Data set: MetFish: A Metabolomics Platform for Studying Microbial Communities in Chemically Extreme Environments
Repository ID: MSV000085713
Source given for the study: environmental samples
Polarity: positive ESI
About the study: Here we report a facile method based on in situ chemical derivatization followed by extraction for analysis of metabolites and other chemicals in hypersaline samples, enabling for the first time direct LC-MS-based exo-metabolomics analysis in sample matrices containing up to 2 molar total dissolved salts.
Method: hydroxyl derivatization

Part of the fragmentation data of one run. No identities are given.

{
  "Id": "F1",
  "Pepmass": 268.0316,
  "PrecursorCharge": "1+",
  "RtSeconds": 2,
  "mzs": [268.0319, 205.0903, 204.0878, 173.1193, 172.1157, 130.0688, 128.1433, 117.0570, 116.0533, 89.0427, 71.0864, 59.9911, 57.0707, 55.0551],
  "intensities": [0.08, 0.03, 0.47, 0.05, 0.83, 0.01, 0.03, 0.04, 1.00, 0.06, 0.01, 0.22, 0.44, 0.03]
}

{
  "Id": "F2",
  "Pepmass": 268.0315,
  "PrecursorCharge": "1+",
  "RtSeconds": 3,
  "mzs": [268.0320, 205.0908, 204.0879, 187.0991, 173.1192, 172.1157, 128.1435, 117.0564, 116.0533, 89.0424, 81.0704, 59.9910, 57.0707, 55.0551],
  "intensities": [0.10, 0.02, 0.48, 0.01, 0.05, 0.97, 0.02, 0.03, 1.00, 0.06, 0.02, 0.19, 0.44, 0.04]
}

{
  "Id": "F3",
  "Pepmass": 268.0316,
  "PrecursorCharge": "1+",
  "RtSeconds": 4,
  "mzs": [268.0319, 205.0908, 204.0879, 173.1192, 172.1157, 128.1440, 117.0573, 116.0533, 95.0860, 89.0425, 71.0863, 59.9911, 57.0707, 55.0550],
  "intensities": [0.09, 0.03, 0.46, 0.05, 0.92, 0.04, 0.03, 1.00, 0.02, 0.05, 0.02, 0.21, 0.46, 0.03]
}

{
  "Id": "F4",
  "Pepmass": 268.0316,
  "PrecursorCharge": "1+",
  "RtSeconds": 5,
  "mzs": [268.0319, 205.0907, 204.0879, 187.0985, 173.1191, 172.1157, 128.1437, 117.0570, 116.0533, 89.0426, 71.0864, 59.9911, 57.0707, 55.0551],
  "intensities": [0.09, 0.02, 0.48, 0.02, 0.07, 0.97, 0.04, 0.03, 1.00, 0.07, 0.02, 0.21, 0.46, 0.04]
}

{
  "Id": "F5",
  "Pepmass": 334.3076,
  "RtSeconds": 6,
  "mzs": [334.3092, 270.0276, 238.0558, 236.0602, 206.0834, 204.0878, 174.1114, 173.1188, 172.1157, 167.9926, 166.9861, 118.0495, 116.0534, 57.0707],
  "intensities": [1.00, 0.14, 0.14, 0.25, 0.05, 0.26, 0.15, 0.14, 0.84, 0.15, 0.08, 0.03, 0.31, 0.07]
}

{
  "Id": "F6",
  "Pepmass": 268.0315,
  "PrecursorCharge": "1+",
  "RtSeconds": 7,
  "mzs": [268.0317, 205.0904, 204.0879, 187.0978, 173.1194, 172.1158, 128.1437, 117.0570, 116.0533, 95.0861, 89.0426, 59.9911, 57.0707, 55.0551],
  "intensities": [0.10, 0.03, 0.50, 0.03, 0.05, 0.96, 0.03, 0.03, 1.00, 0.03, 0.07, 0.21, 0.43, 0.03]
}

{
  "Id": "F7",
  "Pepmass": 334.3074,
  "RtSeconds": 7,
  "mzs": [334.3085, 270.0287, 268.0316, 238.0551, 236.0600, 206.0834, 204.0881, 174.1113, 173.1176, 172.1158, 167.9922, 166.9858, 116.0534, 57.0707],
  "intensities": [1.00, 0.22, 0.05, 0.26, 0.28, 0.15, 0.29, 0.19, 0.05, 0.91, 0.19, 0.19, 0.43, 0.15]
}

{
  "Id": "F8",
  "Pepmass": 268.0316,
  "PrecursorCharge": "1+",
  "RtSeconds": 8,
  "mzs": [268.0316, 205.0910, 204.0879, 173.1183, 172.1157, 128.1435, 118.0689, 116.0533, 95.0861, 89.0426, 71.0864, 59.9911, 57.0707, 55.0551],
  "intensities": [0.08, 0.03, 0.48, 0.04, 0.85, 0.05, 0.02, 1.00, 0.02, 0.08, 0.03, 0.20, 0.47, 0.04]
}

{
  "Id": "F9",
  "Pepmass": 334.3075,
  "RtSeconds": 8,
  "mzs": [334.3076, 270.0274, 238.0556, 236.0600, 206.0835, 204.0875, 174.1113, 173.1188, 172.1158, 167.9929, 166.9860, 116.0531, 59.9910, 57.0707],
  "intensities": [0.91, 0.23, 0.25, 0.21, 0.10, 0.20, 0.25, 0.07, 1.00, 0.09, 0.23, 0.44, 0.05, 0.19]
}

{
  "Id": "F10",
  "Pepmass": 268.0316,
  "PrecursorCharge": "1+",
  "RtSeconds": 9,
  "mzs": [268.0314, 205.0914, 204.0878, 187.0999, 173.1191, 172.1157, 128.1435, 117.0566, 116.0533, 89.0427, 71.0864, 59.9911, 57.0707, 55.0552],
  "intensities": [0.07, 0.03, 0.44, 0.03, 0.05, 0.95, 0.04, 0.03, 1.00, 0.06, 0.02, 0.20, 0.43, 0.03]
}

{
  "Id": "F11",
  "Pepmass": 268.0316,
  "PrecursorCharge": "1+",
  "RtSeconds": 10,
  "mzs": [268.0317, 205.0900, 204.0879, 187.0993, 173.1189, 172.1157, 130.0690, 128.1440, 117.0564, 116.0533, 89.0426, 59.9911, 57.0707, 55.0551],
  "intensities": [0.09, 0.03, 0.48, 0.04, 0.05, 1.00, 0.02, 0.04, 0.02, 0.98, 0.06, 0.21, 0.45, 0.03]
}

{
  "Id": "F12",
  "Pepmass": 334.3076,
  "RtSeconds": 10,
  "mzs": [334.3089, 270.0286, 268.0323, 238.0555, 236.0593, 206.0839, 204.0878, 174.1114, 173.1196, 172.1156, 167.9904, 166.9858, 116.0533, 57.0707],
  "intensities": [0.92, 0.21, 0.15, 0.26, 0.28, 0.15, 0.31, 0.25, 0.15, 1.00, 0.17, 0.21, 0.37, 0.07]
}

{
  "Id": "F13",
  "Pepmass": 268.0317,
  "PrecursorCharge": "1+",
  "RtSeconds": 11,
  "mzs": [268.0324, 205.0911, 204.0879, 187.0997, 173.1186, 172.1157, 128.1434, 117.0565, 116.0533, 89.0427, 71.0864, 59.9911, 57.0707, 55.0550],
  "intensities": [0.10, 0.03, 0.43, 0.02, 0.06, 0.91, 0.04, 0.03, 1.00, 0.06, 0.03, 0.23, 0.45, 0.05]
}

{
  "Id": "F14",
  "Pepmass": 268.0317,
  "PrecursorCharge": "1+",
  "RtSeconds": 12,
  "mzs": [268.0322, 205.0912, 204.0879, 187.0997, 173.1185, 172.1157, 128.1436, 117.0564, 116.0533, 95.0859, 89.0427, 59.9911, 57.0707, 55.0551],
  "intensities": [0.09, 0.02, 0.46, 0.03, 0.05, 0.86, 0.03, 0.03, 1.00, 0.02, 0.07, 0.20, 0.47, 0.04]
}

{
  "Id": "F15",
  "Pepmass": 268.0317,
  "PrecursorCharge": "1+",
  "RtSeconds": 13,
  "mzs": [268.0316, 204.0879, 187.0993, 173.1191, 172.1158, 130.0687, 128.1438, 117.0569, 116.0533, 95.0858, 89.0427, 59.9911, 57.0707, 55.0551],
  "intensities": [0.06, 0.42, 0.03, 0.04, 0.81, 0.01, 0.03, 0.03, 1.00, 0.01, 0.05, 0.19, 0.43, 0.05]
}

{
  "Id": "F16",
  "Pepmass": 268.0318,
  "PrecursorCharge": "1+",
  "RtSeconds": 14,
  "mzs": [268.0323, 205.0896, 204.0878, 187.0992, 173.1189, 172.1157, 128.1439, 117.0567, 116.0533, 89.0426, 81.0705, 59.9911, 57.0707, 55.0551],
  "intensities": [0.07, 0.01, 0.43, 0.03, 0.05, 0.98, 0.03, 0.03, 1.00, 0.06, 0.01, 0.20, 0.43, 0.03]
}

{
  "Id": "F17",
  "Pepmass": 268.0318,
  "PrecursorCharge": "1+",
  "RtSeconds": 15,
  "mzs": [268.0326, 205.0899, 204.0879, 187.0997, 173.1194, 172.1157, 128.1437, 117.0563, 116.0533, 95.0861, 89.0426, 59.9911, 57.0707, 55.0551],
  "intensities": [0.09, 0.03, 0.47, 0.03, 0.07, 1.00, 0.05, 0.02, 1.00, 0.03, 0.08, 0.21, 0.46, 0.04]
}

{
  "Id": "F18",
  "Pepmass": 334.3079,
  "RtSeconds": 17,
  "mzs": [334.3083, 270.0290, 238.0555, 236.0598, 206.0835, 204.0881, 174.1116, 173.1191, 172.1156, 167.9921, 166.9859, 118.0490, 116.0533, 57.0707],
  "intensities": [0.50, 0.18, 0.30, 0.35, 0.11, 0.30, 0.20, 0.10, 1.00, 0.18, 0.14, 0.11, 0.37, 0.19]
}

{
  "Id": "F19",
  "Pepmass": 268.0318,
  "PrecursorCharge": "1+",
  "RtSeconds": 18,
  "mzs": [268.0320, 204.0879, 187.0994, 173.1193, 172.1158, 128.1437, 116.0534, 98.9850, 95.0861, 89.0428, 81.0707, 59.9911, 57.0707, 55.0551],
  "intensities": [0.08, 0.46, 0.04, 0.05, 0.95, 0.03, 1.00, 0.02, 0.02, 0.06, 0.02, 0.20, 0.45, 0.04]
}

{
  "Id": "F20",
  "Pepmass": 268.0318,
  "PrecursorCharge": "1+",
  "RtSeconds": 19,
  "mzs": [268.0319, 205.0906, 204.0878, 187.0998, 173.1192, 172.1157, 128.1435, 117.0567, 116.0533, 95.0860, 89.0426, 59.9911, 57.0707, 55.0551],
  "intensities": [0.08, 0.04, 0.41, 0.04, 0.04, 0.88, 0.03, 0.03, 1.00, 0.02, 0.06, 0.20, 0.45, 0.04]
}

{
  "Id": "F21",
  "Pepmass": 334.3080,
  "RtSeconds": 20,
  "mzs": [334.3087, 270.0277, 268.0321, 238.0554, 236.0601, 206.0839, 204.0874, 174.1109, 172.1158, 168.9819, 167.9937, 166.9866, 116.0535, 57.0708],
  "intensities": [0.59, 0.21, 0.09, 0.35, 0.28, 0.12, 0.29, 0.22, 1.00, 0.09, 0.16, 0.26, 0.45, 0.17]
}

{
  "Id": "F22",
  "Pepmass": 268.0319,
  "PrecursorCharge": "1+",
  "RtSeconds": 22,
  "mzs": [268.0320, 205.0903, 204.0879, 187.0996, 173.1194, 172.1157, 128.1436, 117.0565, 116.0533, 95.0858, 89.0426, 59.9911, 57.0707, 55.0550],
  "intensities": [0.11, 0.02, 0.41, 0.05, 0.06, 1.00, 0.03, 0.02, 0.93, 0.03, 0.06, 0.19, 0.46, 0.03]
}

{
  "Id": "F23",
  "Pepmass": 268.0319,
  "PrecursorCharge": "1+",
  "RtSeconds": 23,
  "mzs": [268.0320, 205.0909, 204.0879, 187.0998, 173.1191, 172.1157, 128.1432, 117.0570, 116.0533, 89.0426, 71.0864, 59.9911, 57.0707, 55.0551],
  "intensities": [0.10, 0.02, 0.47, 0.04, 0.06, 1.00, 0.03, 0.03, 1.00, 0.07, 0.02, 0.21, 0.45, 0.04]
}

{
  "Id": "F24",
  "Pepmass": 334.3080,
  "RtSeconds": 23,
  "mzs": [334.3082, 270.0282, 238.0561, 236.0597, 206.0838, 204.0881, 174.1117, 173.1187, 172.1156, 168.9822, 167.9930, 166.9860, 116.0532, 57.0707],
  "intensities": [0.43, 0.20, 0.19, 0.29, 0.18, 0.29, 0.19, 0.06, 1.00, 0.12, 0.24, 0.29, 0.38, 0.16]
}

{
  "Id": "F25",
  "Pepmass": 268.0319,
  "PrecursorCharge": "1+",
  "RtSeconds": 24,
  "mzs": [268.0323, 205.0904, 204.0879, 187.0991, 173.1195, 172.1157, 117.0565, 116.0533, 89.0426, 83.0861, 71.0862, 59.9911, 57.0708, 55.0550],
  "intensities": [0.08, 0.03, 0.47, 0.04, 0.06, 1.00, 0.03, 0.99, 0.07, 0.03, 0.04, 0.21, 0.40, 0.04]
}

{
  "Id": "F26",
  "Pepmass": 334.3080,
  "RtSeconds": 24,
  "mzs": [334.3086, 270.0276, 268.0314, 238.0555, 236.0590, 206.0837, 204.0885, 174.1117, 172.1157, 168.9819, 167.9924, 166.9860, 116.0534, 57.0707],
  "intensities": [0.55, 0.21, 0.07, 0.28, 0.33, 0.17, 0.22, 0.24, 1.00, 0.08, 0.22, 0.30, 0.31, 0.10]
}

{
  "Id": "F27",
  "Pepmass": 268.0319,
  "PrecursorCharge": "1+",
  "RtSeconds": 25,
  "mzs": [268.0324, 204.0879, 187.0996, 173.1193, 172.1157, 128.1440, 117.0571, 116.0533, 95.0861, 89.0425, 71.0863, 59.9911, 57.0707, 55.0551],
  "intensities": [0.09, 0.44, 0.03, 0.07, 0.92, 0.03, 0.03, 1.00, 0.03, 0.06, 0.03, 0.21, 0.45, 0.04]
}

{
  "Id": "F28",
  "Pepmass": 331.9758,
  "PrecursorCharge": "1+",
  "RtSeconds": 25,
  "mzs": [268.0319, 237.0625, 236.0598, 204.0878, 173.1193, 172.1157, 166.9861, 128.1437, 116.0533, 98.9847, 89.0424, 59.9910, 57.0706, 55.0551],
  "intensities": [0.17, 0.01, 0.35, 0.34, 0.05, 1.00, 0.31, 0.02, 0.51, 0.04, 0.04, 0.08, 0.15, 0.01]
}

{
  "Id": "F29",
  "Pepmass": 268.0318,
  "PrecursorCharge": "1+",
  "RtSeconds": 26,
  "mzs": [268.0325, 205.0906, 204.0878, 187.0996, 173.1191, 172.1158, 130.0689, 128.1434, 117.0565, 116.0533, 89.0428, 59.9911, 57.0707, 55.0551],
  "intensities": [0.09, 0.01, 0.47, 0.05, 0.08, 0.93, 0.01, 0.03, 0.04, 1.00, 0.06, 0.20, 0.43, 0.04]
}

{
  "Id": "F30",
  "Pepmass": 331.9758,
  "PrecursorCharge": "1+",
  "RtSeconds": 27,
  "mzs": [268.0319, 236.0599, 205.0903, 204.0877, 173.1187, 172.1157, 166.9860, 128.1436, 116.0533, 98.9848, 89.0426, 59.9911, 57.0706, 55.0550],
  "intensities": [0.14, 0.31, 0.02, 0.33, 0.04, 1.00, 0.33, 0.01, 0.63, 0.08, 0.05, 0.09, 0.17, 0.01]
}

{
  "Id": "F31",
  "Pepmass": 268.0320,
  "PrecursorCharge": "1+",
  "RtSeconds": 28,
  "mzs": [268.0312, 205.0905, 204.0880, 187.0992, 173.1194, 172.1158, 130.0685, 117.0565, 116.0533, 89.0426, 71.0862, 59.9911, 57.0707, 55.0550],
  "intensities": [0.10, 0.02, 0.47, 0.03, 0.05, 0.98, 0.04, 0.03, 1.00, 0.07, 0.04, 0.22, 0.48, 0.04]
}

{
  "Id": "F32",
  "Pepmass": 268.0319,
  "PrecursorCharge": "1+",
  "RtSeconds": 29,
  "mzs": [268.0324, 204.0880, 187.0992, 173.1194, 172.1158, 128.1437, 117.0565, 116.0533, 95.0861, 89.0425, 71.0862, 59.9911, 57.0707, 55.0550],
  "intensities": [0.09, 0.38, 0.03, 0.06, 0.94, 0.02, 0.03, 1.00, 0.03, 0.05, 0.02, 0.20, 0.44, 0.03]
}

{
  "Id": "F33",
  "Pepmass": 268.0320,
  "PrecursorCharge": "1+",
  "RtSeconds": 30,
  "mzs": [268.0319, 205.0911, 204.0880, 187.0998, 173.1196, 172.1157, 128.1436, 116.0533, 95.0861, 89.0426, 71.0863, 59.9910, 57.0707, 55.0550],
  "intensities": [0.12, 0.02, 0.44, 0.03, 0.06, 1.00, 0.03, 0.94, 0.02, 0.07, 0.02, 0.19, 0.42, 0.04]
}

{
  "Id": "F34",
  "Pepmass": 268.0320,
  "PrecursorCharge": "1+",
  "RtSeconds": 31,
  "mzs": [268.0323, 205.0902, 204.0880, 187.0994, 173.1197, 172.1158, 128.1436, 116.0534, 95.0861, 89.0427, 71.0863, 59.9911, 57.0707, 55.0551],
  "intensities": [0.09, 0.03, 0.44, 0.03, 0.05, 0.98, 0.03, 1.00, 0.03, 0.06, 0.04, 0.21, 0.48, 0.04]
}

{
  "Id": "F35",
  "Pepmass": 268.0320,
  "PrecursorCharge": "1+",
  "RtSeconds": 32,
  "mzs": [268.0323, 205.0918, 204.0879, 187.0996, 173.1190, 172.1158, 128.1438, 116.0533, 95.0862, 89.0425, 83.0862, 59.9911, 57.0707, 55.0552],
  "intensities": [0.09, 0.01, 0.45, 0.04, 0.05, 0.99, 0.04, 1.00, 0.03, 0.06, 0.01, 0.19, 0.47, 0.03]
}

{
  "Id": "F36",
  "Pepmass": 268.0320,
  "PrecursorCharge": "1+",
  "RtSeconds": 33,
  "mzs": [268.0318, 204.0879, 187.0994, 173.1193, 172.1158, 128.1440, 116.0533, 95.0861, 89.0427, 71.0864, 69.0707, 59.9911, 57.0707, 55.0551],
  "intensities": [0.08, 0.44, 0.04, 0.05, 0.95, 0.03, 1.00, 0.03, 0.06, 0.03, 0.02, 0.20, 0.44, 0.03]
}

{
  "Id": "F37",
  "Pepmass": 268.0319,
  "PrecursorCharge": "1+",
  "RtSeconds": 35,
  "mzs": [268.0320, 205.0906, 204.0879, 187.0996, 173.1195, 172.1158, 128.1437, 117.0565, 116.0533, 89.0425, 81.0704, 59.9911, 57.0707, 55.0551],
  "intensities": [0.09, 0.03, 0.46, 0.05, 0.06, 0.95, 0.03, 0.03, 1.00, 0.06, 0.03, 0.17, 0.43, 0.04]
}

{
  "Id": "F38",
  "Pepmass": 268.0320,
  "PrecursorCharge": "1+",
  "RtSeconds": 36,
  "mzs": [268.0317, 205.0915, 204.0879, 187.0995, 173.1192, 172.1157, 130.0688, 128.1438, 117.0568, 116.0533, 89.0426, 59.9911, 57.0707, 55.0551],
  "intensities": [0.11, 0.03, 0.52, 0.05, 0.06, 1.00, 0.02, 0.03, 0.04, 0.97, 0.07, 0.20, 0.48, 0.04]
}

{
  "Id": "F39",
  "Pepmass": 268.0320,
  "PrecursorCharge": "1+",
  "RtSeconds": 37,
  "mzs": [268.0323, 204.0879, 187.0998, 173.1189, 172.1157, 128.1438, 117.0564, 116.0533, 95.0862, 89.0426, 71.0863, 59.9911, 57.0707, 55.0550],
  "intensities": [0.09, 0.48, 0.05, 0.05, 0.90, 0.04, 0.03, 1.00, 0.03, 0.06, 0.03, 0.18, 0.45, 0.03]
}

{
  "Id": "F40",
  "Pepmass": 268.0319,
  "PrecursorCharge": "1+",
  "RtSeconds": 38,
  "mzs": [268.0323, 205.0902, 204.0878, 187.0987, 173.1191, 172.1157, 128.1436, 116.0533, 95.0861, 89.0426, 71.0862, 59.9911, 57.0707, 55.0550],
  "intensities": [0.09, 0.03, 0.48, 0.05, 0.05, 1.00, 0.03, 0.97, 0.03, 0.07, 0.03, 0.16, 0.40, 0.04]
}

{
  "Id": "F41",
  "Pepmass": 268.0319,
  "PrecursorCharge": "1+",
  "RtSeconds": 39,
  "mzs": [268.0322, 204.0879, 187.0993, 173.1192, 172.1157, 128.1436, 117.0564, 116.0533, 95.0861, 89.0427, 81.0707, 59.9911, 57.0707, 55.0550],
  "intensities": [0.07, 0.41, 0.04, 0.04, 0.88, 0.04, 0.03, 1.00, 0.03, 0.06, 0.03, 0.21, 0.44, 0.04]
}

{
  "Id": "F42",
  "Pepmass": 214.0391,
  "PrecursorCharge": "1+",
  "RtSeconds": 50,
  "mzs": [191.0231, 183.9124, 173.0124, 165.0787, 163.0280, 155.0017, 145.0175, 132.9030, 127.0070, 120.9813, 102.9708, 84.9604, 71.0499, 56.9656],
  "intensities": [0.17, 0.04, 0.57, 0.07, 0.12, 0.12, 0.35, 0.12, 0.19, 0.07, 0.25, 1.00, 0.11, 0.07]
}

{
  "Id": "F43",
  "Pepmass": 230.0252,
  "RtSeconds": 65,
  "mzs": [200.0134, 189.0228, 189.0066, 188.0202, 161.0122, 157.9662, 146.0092, 128.9636, 90.9483, 88.0221, 84.9604, 72.9378, 71.0499, 55.9352],
  "intensities": [0.03, 0.04, 0.01, 1.00, 0.01, 0.02, 0.02, 0.02, 0.03, 0.09, 0.02, 0.03, 0.18, 0.02]
}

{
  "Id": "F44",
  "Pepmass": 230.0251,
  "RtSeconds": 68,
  "mzs": [200.0135, 189.0231, 188.0203, 160.9898, 157.9664, 146.0098, 128.9636, 90.9483, 89.9406, 88.0222, 84.9605, 72.9379, 71.0499, 55.9353],
  "intensities": [0.03, 0.04, 1.00, 0.01, 0.02, 0.02, 0.02, 0.02, 0.01, 0.09, 0.03, 0.02, 0.17, 0.02]
}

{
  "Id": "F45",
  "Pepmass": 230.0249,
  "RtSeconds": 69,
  "mzs": [200.0135, 189.0227, 188.0202, 157.9662, 146.0095, 135.9456, 128.9637, 90.9484, 89.9404, 88.0221, 84.9603, 72.9379, 71.0499, 55.9352],
  "intensities": [0.03, 0.04, 1.00, 0.02, 0.02, 0.01, 0.02, 0.02, 0.01, 0.09, 0.02, 0.02, 0.16, 0.02]
}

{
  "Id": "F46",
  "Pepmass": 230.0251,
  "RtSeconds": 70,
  "mzs": [200.0133, 189.0232, 188.0202, 160.9899, 157.9664, 146.0096, 135.9456, 128.9635, 90.9483, 88.0222, 84.9603, 72.9378, 71.0499, 55.9353],
  "intensities": [0.03, 0.05, 1.00, 0.02, 0.02, 0.02, 0.02, 0.03, 0.02, 0.09, 0.02, 0.02, 0.19, 0.02]
}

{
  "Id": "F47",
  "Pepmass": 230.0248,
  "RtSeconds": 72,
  "mzs": [200.0132, 189.0229, 188.0202, 160.9898, 157.9663, 146.0094, 135.9458, 128.9638, 90.9484, 88.0221, 84.9604, 72.9379, 71.0499, 55.9353],
  "intensities": [0.04, 0.04, 1.00, 0.02, 0.02, 0.02, 0.02, 0.02, 0.02, 0.09, 0.02, 0.02, 0.19, 0.02]
}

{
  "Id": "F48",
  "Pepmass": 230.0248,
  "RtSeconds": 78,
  "mzs": [200.0133, 189.0230, 188.0202, 160.9896, 157.9669, 146.0097, 144.9583, 128.9634, 90.9483, 88.0221, 84.9603, 72.9379, 71.0499, 55.9352],
  "intensities": [0.04, 0.04, 1.00, 0.02, 0.02, 0.02, 0.01, 0.03, 0.02, 0.09, 0.01, 0.03, 0.20, 0.02]
}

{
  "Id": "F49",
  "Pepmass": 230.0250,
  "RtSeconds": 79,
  "mzs": [200.0133, 189.0229, 188.0202, 160.9898, 157.9666, 146.0096, 135.9460, 128.9636, 90.9483, 88.0221, 84.9604, 72.9379, 71.0499, 55.9352],
  "intensities": [0.03, 0.04, 1.00, 0.02, 0.02, 0.02, 0.02, 0.03, 0.02, 0.09, 0.02, 0.02, 0.20, 0.02]
}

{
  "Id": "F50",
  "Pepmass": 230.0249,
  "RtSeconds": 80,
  "mzs": [200.0136, 189.0228, 188.0202, 160.9899, 157.9666, 146.0088, 128.9636, 90.9483, 89.9405, 88.0221, 84.9604, 72.9379, 71.0499, 55.9352],
  "intensities": [0.03, 0.05, 1.00, 0.02, 0.02, 0.02, 0.02, 0.02, 0.01, 0.09, 0.01, 0.03, 0.18, 0.02]
}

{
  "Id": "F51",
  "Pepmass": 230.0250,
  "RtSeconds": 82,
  "mzs": [200.0135, 189.0229, 188.0202, 160.9901, 157.9664, 146.0093, 135.9455, 128.9637, 107.9510, 90.9484, 88.0222, 72.9379, 71.0499, 55.9352],
  "intensities": [0.03, 0.05, 1.00, 0.03, 0.02, 0.02, 0.02, 0.03, 0.01, 0.02, 0.09, 0.03, 0.17, 0.02]
}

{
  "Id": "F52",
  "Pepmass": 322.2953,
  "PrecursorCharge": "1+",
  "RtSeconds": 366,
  "mzs": [292.0459, 281.0484, 280.0466, 238.0356, 180.0481, 131.1628, 130.1594, 116.0711, 115.0758, 97.0654, 88.0222, 74.0970],
  "intensities": [0.03, 0.01, 0.09, 0.05, 0.05, 0.05, 1.00, 0.02, 0.03, 0.02, 0.07, 0.01]
}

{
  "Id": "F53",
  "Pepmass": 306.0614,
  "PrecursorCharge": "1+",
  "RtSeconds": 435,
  "mzs": [306.0621, 265.0544, 264.0515, 222.0407, 164.0531],
  "intensities": [0.68, 0.09, 1.00, 0.04, 0.10]
}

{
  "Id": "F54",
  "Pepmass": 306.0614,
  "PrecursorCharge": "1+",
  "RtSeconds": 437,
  "mzs": [306.0620, 265.0545, 264.0514, 222.0409, 164.0531],
  "intensities": [0.68, 0.09, 1.00, 0.03, 0.10]
}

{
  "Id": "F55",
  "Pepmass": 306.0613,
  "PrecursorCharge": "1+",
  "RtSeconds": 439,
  "mzs": [306.0621, 265.0545, 264.0515, 222.0408, 164.0529],
  "intensities": [0.64, 0.10, 1.00, 0.04, 0.09]
}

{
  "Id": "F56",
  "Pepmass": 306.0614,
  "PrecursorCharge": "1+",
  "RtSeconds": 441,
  "mzs": [306.0621, 265.0547, 264.0515, 222.0411, 164.0530],
  "intensities": [0.69, 0.09, 1.00, 0.04, 0.10]
}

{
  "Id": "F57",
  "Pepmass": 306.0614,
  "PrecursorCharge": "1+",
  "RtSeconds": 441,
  "mzs": [306.0620, 265.0545, 264.0515, 222.0410, 164.0531],
  "intensities": [0.68, 0.10, 1.00, 0.04, 0.10]
}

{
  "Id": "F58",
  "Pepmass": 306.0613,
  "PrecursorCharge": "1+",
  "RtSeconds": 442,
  "mzs": [306.0620, 265.0543, 264.0514, 222.0404, 164.0530],
  "intensities": [0.68, 0.09, 1.00, 0.04, 0.10]
}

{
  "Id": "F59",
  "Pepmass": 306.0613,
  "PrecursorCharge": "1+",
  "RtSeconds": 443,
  "mzs": [306.0621, 265.0543, 264.0515, 222.0407, 164.0529],
  "intensities": [0.65, 0.10, 1.00, 0.03, 0.10]
}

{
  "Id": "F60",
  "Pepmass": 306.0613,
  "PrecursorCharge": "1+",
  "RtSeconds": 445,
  "mzs": [306.0620, 265.0544, 264.0515, 222.0405, 164.0530],
  "intensities": [0.68, 0.09, 1.00, 0.04, 0.10]
}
